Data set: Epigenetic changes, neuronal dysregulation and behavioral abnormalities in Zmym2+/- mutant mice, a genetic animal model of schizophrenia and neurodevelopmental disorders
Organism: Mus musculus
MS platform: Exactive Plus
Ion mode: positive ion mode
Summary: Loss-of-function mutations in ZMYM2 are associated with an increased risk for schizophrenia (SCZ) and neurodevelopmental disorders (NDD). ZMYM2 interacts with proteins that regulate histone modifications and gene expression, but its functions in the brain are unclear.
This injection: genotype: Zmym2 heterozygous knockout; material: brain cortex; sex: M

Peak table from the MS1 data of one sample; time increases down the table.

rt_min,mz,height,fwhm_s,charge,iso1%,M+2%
11.59,595.622,1.5e5,7,-,-,-
11.59,599.573,1.4e5,6,-,-,-
11.59,901.724,1.3e5,4,1,69,-
11.60,837.695,9.4e4,6,-,-,-
11.61,760.585,5.3e5,1,1,45,-
11.61,734.569,3.2e5,1,-,-,-
11.61,788.616,2.0e5,1,-,-,-
11.61,810.601,1.6e5,2,-,-,-
11.61,782.569,1.6e5,1,-,-,-
11.61,577.592,1.1e5,6,-,-,-
11.61,792.554,1.0e5,1,-,-,-
11.61,356.352,7.4e4,78,-,-,-
11.62,594.619,3.1e5,6,-,-,-
11.62,826.698,3.7e5,5,1,30,-
11.62,1058.851,1.7e5,5,-,-,-
11.63,841.668,2.2e5,5,1,62,27
11.63,728.633,9.1e4,3,1,51,-
11.63,825.694,6.4e5,5,-,-,-
11.63,846.754,4.0e5,11,1,64,-
11.63,714.618,2.3e5,3,1,49,16
11.63,719.573,2.0e5,3,1,62,-
11.63,1059.855,1.1e5,4,-,-,-
11.63,735.545,7.5e4,3,1,64,-
11.64,851.710,2.5e5,10,1,64,22
11.64,620.634,1.5e5,7,-,-,-
11.64,867.683,9.8e4,4,1,62,-
11.65,829.668,2.3e5,5,1,59,23
11.65,920.770,1.6e5,7,1,70,-
11.66,813.694,6.3e5,5,1,53,18
11.66,925.725,1.3e5,6,1,63,-
11.66,975.741,8.3e4,5,1,61,-
11.67,970.786,1.3e5,4,1,71,-
11.67,587.574,8.7e4,6,-,-,-
11.68,339.345,2.0e5,296,-,-,-
11.69,582.619,1.4e5,5,-,-,-
11.69,810.753,5.0e5,5,1,49,-
11.69,701.642,1.2e5,4,1,50,-
11.70,817.669,3.5e5,4,1,49,-
11.71,451.361,3.0e5,253,-,-,-
11.71,696.687,2.3e5,5,1,53,-
